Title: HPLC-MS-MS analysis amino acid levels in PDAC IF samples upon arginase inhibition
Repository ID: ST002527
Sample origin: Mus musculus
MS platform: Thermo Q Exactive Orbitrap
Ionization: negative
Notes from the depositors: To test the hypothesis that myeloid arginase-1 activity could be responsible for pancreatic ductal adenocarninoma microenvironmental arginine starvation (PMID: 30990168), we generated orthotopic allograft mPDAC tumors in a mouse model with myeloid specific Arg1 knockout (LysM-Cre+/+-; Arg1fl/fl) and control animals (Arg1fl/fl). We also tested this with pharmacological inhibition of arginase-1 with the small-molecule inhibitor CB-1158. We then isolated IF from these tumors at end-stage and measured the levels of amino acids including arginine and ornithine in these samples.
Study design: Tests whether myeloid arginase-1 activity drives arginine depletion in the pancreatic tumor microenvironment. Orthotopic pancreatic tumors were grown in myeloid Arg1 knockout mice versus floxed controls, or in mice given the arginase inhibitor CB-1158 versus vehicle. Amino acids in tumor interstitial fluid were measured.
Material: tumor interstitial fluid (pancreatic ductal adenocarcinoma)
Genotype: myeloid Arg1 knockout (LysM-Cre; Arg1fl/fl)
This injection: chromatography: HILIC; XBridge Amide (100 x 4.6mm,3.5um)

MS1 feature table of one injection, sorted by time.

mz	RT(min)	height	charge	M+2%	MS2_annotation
88.012	6.52	1.8e6	-	-
88.012	6.57	3.0e6	1	15
61.988	6.57	2.8e6	-	-
126.905	6.57	9.0e5	-	-
133.051	6.60	1.4e6	1	-
261.025	6.62	2.0e7	1	1
208.986	6.65	2.4e7	1	32
142.999	6.65	2.0e7	1	1
173.009	6.65	1.9e7	1	1
279.036	6.65	1.7e7	1	2
99.009	6.65	6.6e6	1	1
111.009	6.65	3.4e6	1	-
191.020	6.65	2.3e6	1	-
278.052	6.65	2.0e6	1	3
85.030	6.65	1.7e6	1	12
129.019	6.67	5.9e6	1	1
112.988	6.67	1.7e6	1	-
128.035	6.67	1.4e6	-	-	C5H6NO3-
347.026	6.69	7.6e5	1	-
89.025	6.72	1.5e7	-	-
226.013	6.72	4.8e6	1	30
60.017	6.72	3.8e6	-	-
119.035	6.72	3.7e6	-	-
71.014	6.72	2.4e6	-	-
190.036	6.72	1.6e6	1	-
233.030	6.74	2.7e6	1	-
60.017	6.79	3.6e6	1	-
71.014	6.79	3.0e6	1	-
155.002	6.79	1.3e6	1	-
245.012	6.79	8.7e5	1	-
156.991	6.82	1.1e7	1	7
141.017	6.84	1.7e7	1	1
217.003	6.84	2.0e6	1	-
88.041	6.84	8.4e5	-	-
89.025	6.86	1.5e7	-	-
166.018	6.86	2.0e6	1	4
135.031	6.89	2.9e7	1	16
103.040	6.91	3.0e6	1	-
112.052	6.91	1.2e6	1	-
226.996	6.93	7.0e7	1	32
134.895	6.93	4.4e6	-	-
279.039	6.93	1.5e6	1	30
108.902	6.93	1.5e6	-	-
136.892	6.93	1.4e6	-	-
171.008	6.93	1.3e6	1	42
92.928	6.93	1.1e6	-	-
145.014	6.96	9.7e5	1	-
116.973	6.96	8.8e5	-	-
128.892	6.96	7.7e5	1	100
110.899	6.98	1.5e6	-	-
94.925	6.98	1.2e6	-	-
208.935	6.98	9.7e5	-	-
124.991	7.06	8.0e5	-	-
89.025	7.13	2.1e7	-	-
117.019	7.13	2.8e6	1	-
70.946	7.13	8.4e5	-	-
75.009	7.13	8.4e5	-	-
157.037	7.16	2.2e6	-	-
145.051	7.19	2.3e6	-	-
133.052	7.19	1.9e6	-	-
116.035	7.19	1.1e6	-	-
128.035	7.21	1.5e7	1	-
61.988	7.21	2.2e6	-	-
157.037	7.24	1.7e7	1	-
267.073	7.24	6.2e6	1	-
132.013	7.24	4.2e6	1	-
208.986	7.24	4.2e6	1	28
303.050	7.24	4.1e6	1	31
129.019	7.24	4.0e6	-	-
173.009	7.24	3.2e6	1	-
208.935	7.24	3.0e6	-	-
108.902	7.24	2.2e6	-	-
92.928	7.24	2.0e6	-	-
147.030	7.24	1.9e6	1	-
300.040	7.24	1.9e6	-	-
129.056	7.24	1.4e6	1	-
94.925	7.24	1.4e6	-	-
142.051	7.24	1.2e6	1	-
210.932	7.24	1.0e6	-	-
114.031	7.24	8.4e5	-	-
185.022	7.24	7.5e5	-	-
226.996	7.26	1.9e7	1	32
191.020	7.26	3.3e6	1	42
141.017	7.26	3.2e6	-	-
298.990	7.26	2.6e6	-	-
60.017	7.26	1.6e6	-	-
99.009	7.26	1.4e6	-	-
89.001	7.26	1.0e6	-	-
226.012	7.26	9.6e5	-	-
111.009	7.26	8.1e5	-	-
151.026	7.28	7.2e7	1	-
203.083	7.28	2.6e6	1	-
134.895	7.28	2.4e6	-	-
156.991	7.28	1.6e6	-	-
187.002	7.28	1.6e6	-	-
152.023	7.28	8.2e5	-	-
89.025	7.31	1.2e9	1	-
218.103	7.31	1.5e7	1	-
164.072	7.31	1.1e7	1	-
103.040	7.31	1.1e7	1	-
174.099	7.31	8.6e6	-	-
130.087	7.31	6.6e6	-	-
254.080	7.31	5.2e6	1	26
171.028	7.31	1.6e6	-	-
187.042	7.33	8.2e7	1	1
186.046	7.33	2.1e7	1	23
221.012	7.33	1.6e7	1	3
125.001	7.33	1.2e7	1	32
293.033	7.33	4.1e6	1	-
87.009	7.33	3.4e6	-	-
146.983	7.33	2.1e6	-	-
162.957	7.33	1.7e6	-	-
197.808	7.33	1.1e6	-	-
148.980	7.33	9.6e5	-	-
201.038	7.35	4.3e6	1	-
217.012	7.35	4.1e6	-	-
130.051	7.35	3.0e6	1	-	C5H8NO3-
195.811	7.35	8.5e5	-	-
89.025	7.38	1.8e9	1	1
179.056	7.38	1.1e7	1	-
71.014	7.38	1.3e6	-	-
189.040	7.40	2.3e6	1	6
89.001	7.42	5.0e6	-	-
89.048	7.42	4.6e6	1	-
89.034	7.42	2.7e6	-	-
89.201	7.42	1.7e6	-	-
89.010	7.42	8.9e5	-	-
89.038	7.42	8.2e5	-	-
89.019	7.45	2.4e6	-	-
89.417	7.45	1.4e6	-	-
88.635	7.45	1.4e6	-	-
157.012	7.45	1.2e6	-	-
253.093	7.45	9.6e5	-	-
172.986	7.45	8.2e5	-	-
199.038	7.47	5.2e6	1	21
241.085	7.47	1.7e6	1	-
111.020	7.47	1.4e6	1	-
209.067	7.47	1.2e6	1	-
115.021	7.47	1.0e6	-	-
89.025	7.49	1.0e9	1	-
91.004	7.49	1.4e6	-	-
160.062	7.49	1.2e6	-	-
223.082	7.49	9.7e5	-	-
112.986	7.54	9.1e5	-	-
89.200	7.56	1.6e6	-	-
130.087	7.59	3.0e7	1	-
137.105	7.59	2.5e7	-	-
152.996	7.59	1.0e6	-	-
89.025	7.61	4.2e8	1	-
127.001	7.63	3.4e6	1	-
137.036	7.63	7.7e5	1	-
165.019	7.63	7.5e5	-	-
142.975	7.66	1.8e6	-	-
256.059	7.68	5.5e6	1	29
258.075	7.68	1.6e6	1	34
131.035	7.68	1.5e6	1	-
89.048	7.68	1.1e6	-	-
89.201	7.68	7.7e5	-	-
89.025	7.73	2.6e8	-	-
154.058	7.73	2.0e7	1	4
148.044	7.73	1.5e7	1	4
119.035	7.73	5.2e6	1	1
153.054	7.73	8.0e5	-	-
75.009	7.76	9.1e6	1	1
151.061	7.76	2.3e6	1	6
187.038	7.76	1.9e6	1	32
89.025	7.78	3.0e8	-	-
217.003	7.78	9.4e5	-	-
176.093	7.78	8.4e5	1	-
146.046	7.80	7.3e6	1	-
128.035	7.85	3.6e7	1	1
134.049	7.85	1.4e6	-	-
89.047	7.87	8.0e5	-	-
180.067	7.90	1.2e7	-	-
190.094	7.92	9.8e6	-	-
215.033	7.92	1.8e6	-	-
61.018	7.92	1.5e6	-	-
222.135	7.92	9.4e5	1	-
146.082	7.92	8.8e5	1	-
272.054	7.92	7.7e5	-	-
116.072	7.97	5.2e7	1	-	C5H10NO2-
122.086	7.97	2.4e7	1	-
121.082	7.97	7.5e5	-	-
75.009	7.99	1.8e6	-	-
60.017	8.02	2.3e6	-	-
89.022	8.02	1.1e6	-	-
124.007	8.04	2.8e8	1	4
249.022	8.04	1.4e7	1	8
105.019	8.04	7.2e6	1	-
125.011	8.04	6.1e6	-	-
125.007	8.04	1.9e6	-	-
79.957	8.04	1.4e6	-	-
131.046	8.04	8.9e5	-	-
287.052	8.04	7.7e5	1	-
165.019	8.06	1.9e6	1	-
149.045	8.06	1.3e6	1	-
286.978	8.06	1.0e6	-	-
121.030	8.06	8.9e5	1	-
206.010	8.06	7.9e5	1	-
271.004	8.06	7.8e5	1	-
124.003	8.08	1.7e6	-	-
300.040	8.11	7.9e5	1	-
135.030	8.13	3.4e7	1	1
175.025	8.13	3.0e7	1	1
114.056	8.16	3.1e7	1	-
120.070	8.16	1.1e7	-	-
226.996	8.16	6.0e6	1	28
117.019	8.16	3.6e6	-	-
142.999	8.16	1.3e6	1	-
181.072	8.18	5.7e6	1	1
85.030	8.18	4.3e6	-	-
217.048	8.18	2.9e6	1	31
245.043	8.18	2.5e6	1	6
208.986	8.18	1.6e6	1	30
173.009	8.18	1.5e6	-	-
99.009	8.18	8.4e5	-	-
131.035	8.20	2.9e6	1	-
129.019	8.25	4.6e7	1	1
85.030	8.25	1.1e7	1	-
161.046	8.25	9.8e6	1	1
191.020	8.25	4.2e6	1	1
125.018	8.25	3.6e6	1	-
60.017	8.25	3.1e6	1	-
269.088	8.25	1.8e6	1	2
228.081	8.25	1.4e6	1	4
65.014	8.25	1.2e6	-	-
179.056	8.28	2.2e7	1	1
167.021	8.28	1.9e7	1	1
119.035	8.28	6.2e6	-	-
239.077	8.28	5.2e6	1	-
145.014	8.28	4.8e6	1	-
113.024	8.28	2.9e6	1	-
143.035	8.28	2.0e6	1	-
215.033	8.30	2.8e7	1	32
101.024	8.30	5.8e6	1	1
71.014	8.30	2.9e6	1	-
165.041	8.32	1.5e6	1	-
367.106	8.32	8.5e5	-	-
115.004	8.35	3.3e6	1	3
73.030	8.35	2.4e6	-	-
103.004	8.35	8.9e5	-	-
99.009	8.37	1.0e6	-	-
89.025	8.39	1.0e8	-	-
88.041	8.42	4.3e6	-	-
195.051	8.44	3.7e7	1	-
108.012	8.44	2.6e6	-	-
117.019	8.47	1.3e8	1	1
99.009	8.47	2.1e6	1	-
73.030	8.49	8.8e6	1	-
60.017	8.49	2.9e6	-	-
88.041	8.51	4.2e7	1	-
174.041	8.51	5.2e6	1	1
108.012	8.51	3.1e6	1	4
89.025	8.54	9.7e7	1	-
147.030	8.54	1.8e7	1	1
130.051	8.54	3.1e6	1	-	C5H8NO3-
220.119	8.54	1.1e6	1	-
92.048	8.56	5.9e6	-	-
88.041	8.58	5.8e7	1	-
130.062	8.58	1.3e7	1	1
65.014	8.58	1.2e6	-	-
118.051	8.63	2.0e7	1	1
387.165	8.63	1.5e6	1	-
123.061	8.65	1.4e7	1	1
112.052	8.65	1.5e6	-	-
173.009	8.68	1.7e7	1	1
129.019	8.68	9.6e6	-	-
292.072	8.68	1.2e6	1	33
111.009	8.68	1.1e6	1	-
133.009	8.68	1.1e6	-	-
302.101	8.68	1.0e6	1	-
74.025	8.70	7.9e6	-	-
316.117	8.72	2.3e7	1	2
403.149	8.72	4.5e6	1	4
242.080	8.72	4.4e6	1	-
85.030	8.72	1.6e6	1	-
283.264	8.72	1.3e6	1	-
146.046	8.75	1.1e8	1	1	C5H9NO4 [M-H]-
152.060	8.75	1.0e7	-	-
133.020	8.75	1.4e6	-	-
255.233	8.75	1.1e6	-	-
133.014	8.77	1.8e8	1	1
128.035	8.77	1.8e7	1	-
115.004	8.77	1.0e7	1	-
60.017	8.77	3.1e6	-	-
102.056	8.77	1.9e6	1	-
71.014	8.77	1.4e6	1	-
146.040	8.77	7.6e5	-	-
74.025	8.80	1.7e7	1	-
74.025	8.85	1.8e7	1	-
77.029	8.85	2.5e6	-	-
61.018	8.85	1.6e6	-	-
160.062	8.87	2.2e6	1	-
132.030	8.90	3.8e7	1	1	C4H7NO4 [M-H]-
145.062	8.90	3.8e7	1	1
214.049	8.90	2.0e7	1	1
137.041	8.90	1.0e7	-	-
127.051	8.90	5.1e6	1	-
60.017	8.90	3.2e6	-	-
108.042	8.90	7.9e5	-	-
123.061	8.92	2.0e6	-	-
65.014	8.92	1.5e6	1	-
71.014	8.92	1.0e6	-	-
104.035	8.94	5.1e6	-	-
346.056	8.94	8.2e5	-	-
155.002	8.97	1.9e6	-	-
89.025	9.01	8.3e7	1	-
104.035	9.01	1.2e7	1	1
171.007	9.01	3.1e6	1	4
179.105	9.04	3.4e7	1	1
136.099	9.04	1.7e7	-	-
131.046	9.04	1.2e7	1	-
174.089	9.04	4.9e6	1	-
131.083	9.04	2.4e6	1	-
103.040	9.04	1.1e6	-	-
168.991	9.04	1.0e6	-	-
113.036	9.04	8.5e5	1	-
359.218	9.04	8.2e5	-	-
154.062	9.06	1.9e7	1	-	histidine, C6H9N3O2 [M-H]-
163.074	9.06	1.8e7	-	-
108.042	9.06	9.5e6	-	-
178.102	9.06	1.1e6	-	-
162.070	9.06	7.8e5	-	-
88.041	9.09	5.9e6	-	-
277.082	9.11	1.6e6	1	7
112.052	9.11	1.1e6	-	-
89.025	9.14	6.7e7	1	-
341.109	9.14	2.1e6	1	3
90.028	9.14	2.0e6	-	-
401.131	9.14	1.9e6	1	4
179.038	9.14	1.5e6	1	3
161.046	9.14	1.4e6	1	-
119.017	9.14	1.4e6	1	4
202.012	9.14	9.3e5	1	7
60.017	9.18	3.1e6	-	-
187.001	9.21	2.1e6	1	8
142.975	9.23	5.5e6	1	6
132.946	9.23	1.3e6	-	-
96.960	9.23	1.0e6	-	-
156.991	9.26	1.5e8	1	7
352.945	9.26	7.3e6	1	19
254.968	9.26	6.9e6	1	13
450.922	9.26	2.7e6	1	29
60.017	9.30	3.5e6	1	-
61.018	9.30	2.1e6	-	-
434.948	9.33	3.2e6	1	20
336.971	9.35	9.5e6	1	13
238.994	9.38	1.3e7	1	6
418.974	9.38	7.4e6	1	13
320.997	9.40	2.5e7	1	6
140.971	9.40	1.4e6	-	-
306.981	9.40	1.0e6	1	-
388.985	9.40	9.0e5	1	-
140.997	9.40	7.8e5	-	-
403.000	9.42	1.7e7	1	6
485.003	9.42	8.1e6	1	7
239.077	9.45	4.5e6	1	2
179.056	9.45	3.0e6	1	-
141.008	9.47	9.2e5	-	-
89.025	9.52	2.5e7	-	-
127.001	9.52	1.7e7	1	1
116.973	9.52	3.0e6	-	-
171.028	9.54	4.9e6	-	-
209.004	9.54	2.2e6	1	-
141.017	9.56	5.5e8	1	-
223.020	9.56	8.4e7	1	-
306.027	9.56	7.5e6	1	-
388.030	9.56	5.6e6	-	-
60.017	9.56	3.8e6	-	-
118.970	9.56	9.5e5	-	-
291.007	9.59	3.2e6	1	-
373.011	9.59	2.2e6	-	-
141.017	9.63	5.6e8	-	-
60.017	9.63	3.9e6	-	-
143.021	9.63	3.9e6	-	-
455.014	9.66	1.1e6	1	-
225.024	9.66	9.5e5	-	-
141.012	9.71	3.8e6	-	-
417.323	9.71	8.3e5	-	-
305.023	9.73	8.3e7	-	-
387.027	9.73	5.3e7	-	-
469.029	9.73	2.1e7	1	3
140.973	9.73	1.5e6	-	-
389.031	9.73	1.3e6	-	-
141.036	9.73	9.6e5	-	-
141.012	9.75	4.3e6	-	-
141.022	9.75	2.2e6	-	-
141.024	9.80	1.5e6	-	-
141.023	9.84	3.4e6	-	-
141.368	9.87	1.4e6	-	-
141.037	9.87	8.1e5	-	-
141.062	9.91	1.5e6	-	-
60.017	9.94	3.4e6	-	-
141.026	9.94	7.6e5	-	-
140.012	10.01	8.5e5	-	-
60.017	10.03	3.8e6	-	-
61.018	10.03	2.0e6	-	-
89.025	10.05	2.3e7	-	-
345.016	10.13	9.7e5	1	-
88.041	10.15	1.8e6	-	-
